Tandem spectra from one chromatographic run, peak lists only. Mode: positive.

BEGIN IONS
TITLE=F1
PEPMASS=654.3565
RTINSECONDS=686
147.1181 8
166.0682 4
239.0513 5
337.0230 17
338.0279 5
370.0340 4
393.0896 19
525.1855 28
526.1761 11
581.2382 100
582.2458 29
583.2520 7
637.3087 39
638.3127 15
END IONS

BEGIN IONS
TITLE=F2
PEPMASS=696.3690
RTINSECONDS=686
118.0765 6
147.1200 10
161.1350 5
337.0248 16
393.0822 15
525.1743 32
581.2416 94
582.2480 13
637.2363 7
637.3071 44
638.3059 13
659.2852 100
END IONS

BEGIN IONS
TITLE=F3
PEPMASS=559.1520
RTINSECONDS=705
207.0307 27
224.0698 36
225.0619 100
226.0579 60
227.0462 88
228.0547 28
285.0147 66
286.9985 30
288.0039 40
299.0608 67
300.0603 57
301.0632 77
302.0605 35
305.0246 29
355.0659 26
356.0641 51
357.0607 80
358.0668 41
END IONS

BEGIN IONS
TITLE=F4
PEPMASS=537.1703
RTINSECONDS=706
167.0554 11
223.0643 56
225.0435 81
226.0444 13
267.0001 14
268.9808 12
281.0498 10
285.0106 100
286.0114 20
287.0118 17
299.0601 65
300.0619 14
301.0576 12
303.0211 17
355.0703 78
356.0717 28
357.0689 15
371.1019 12
END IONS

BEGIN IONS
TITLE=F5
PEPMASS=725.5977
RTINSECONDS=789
119.0913 21
146.9848 19
149.0015 37
184.0746 100
265.1110 23
335.2585 29
363.2874 27
597.4725 20
598.4832 21
686.4277 25
723.5273 20
END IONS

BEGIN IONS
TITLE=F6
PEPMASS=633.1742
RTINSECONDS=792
223.0662 77
225.0446 75
226.0347 36
283.0466 30
285.9964 38
287.0133 49
293.1327 34
299.0703 58
301.0568 42
303.0132 37
333.2020 29
339.1699 29
355.0698 44
356.0724 55
357.0679 100
358.0679 44
END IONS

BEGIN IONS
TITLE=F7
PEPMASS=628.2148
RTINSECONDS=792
223.0658 83
224.0659 15
225.0460 53
226.0471 17
285.0125 40
286.0093 12
297.0775 14
299.0644 58
300.0680 25
301.0580 12
303.0195 14
355.0717 100
356.0710 35
357.0703 21
359.0268 37
360.0330 12
371.1088 15
373.0898 15
END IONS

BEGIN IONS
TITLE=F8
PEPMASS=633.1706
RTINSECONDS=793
223.0643 42
224.0679 33
225.0508 32
227.0443 23
285.0140 44
286.0107 39
287.0084 48
299.0650 73
300.0630 45
301.0583 88
355.0711 60
356.0710 48
357.0674 100
358.0717 32
359.0286 25
359.0633 23
360.0296 27
361.0273 24
END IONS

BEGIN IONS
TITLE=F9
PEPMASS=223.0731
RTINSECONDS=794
96.9386 8
132.9586 18
140.9566 9
155.0172 19
155.9759 27
156.9767 9
164.9527 10
169.0361 19
170.0379 15
171.0130 24
191.0049 57
192.0047 9
196.9799 17
207.0350 72
208.0346 24
209.0139 100
210.0141 17
217.0027 12
END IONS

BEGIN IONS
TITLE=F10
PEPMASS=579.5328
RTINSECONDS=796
81.0725 6
95.0889 9
123.1227 8
139.1114 6
163.1525 13
180.1752 19
181.1618 9
191.1399 5
196.1659 7
198.1855 7
226.1825 100
227.1897 17
249.2259 5
282.2787 5
301.2886 9
302.2846 5
319.3007 10
336.3334 9
END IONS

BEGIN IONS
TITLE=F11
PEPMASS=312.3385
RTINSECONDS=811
97.1025 36
102.0939 64
116.1088 55
144.1362 100
172.1729 43
214.2183 48
219.2056 37
236.8785 39
END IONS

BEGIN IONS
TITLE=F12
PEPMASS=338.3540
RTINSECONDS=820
93.0699 54
95.0845 40
97.0644 58
97.1014 56
100.0761 66
107.0853 84
109.1011 56
111.0816 44
111.1177 42
114.0907 74
121.1018 92
125.0967 43
135.1170 100
139.1111 38
149.1330 84
296.3340 35
303.3051 55
321.3160 51
END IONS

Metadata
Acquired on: maXis
Study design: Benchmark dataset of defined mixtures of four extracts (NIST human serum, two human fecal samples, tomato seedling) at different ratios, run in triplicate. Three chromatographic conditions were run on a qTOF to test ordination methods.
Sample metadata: run type: blank
Dataset: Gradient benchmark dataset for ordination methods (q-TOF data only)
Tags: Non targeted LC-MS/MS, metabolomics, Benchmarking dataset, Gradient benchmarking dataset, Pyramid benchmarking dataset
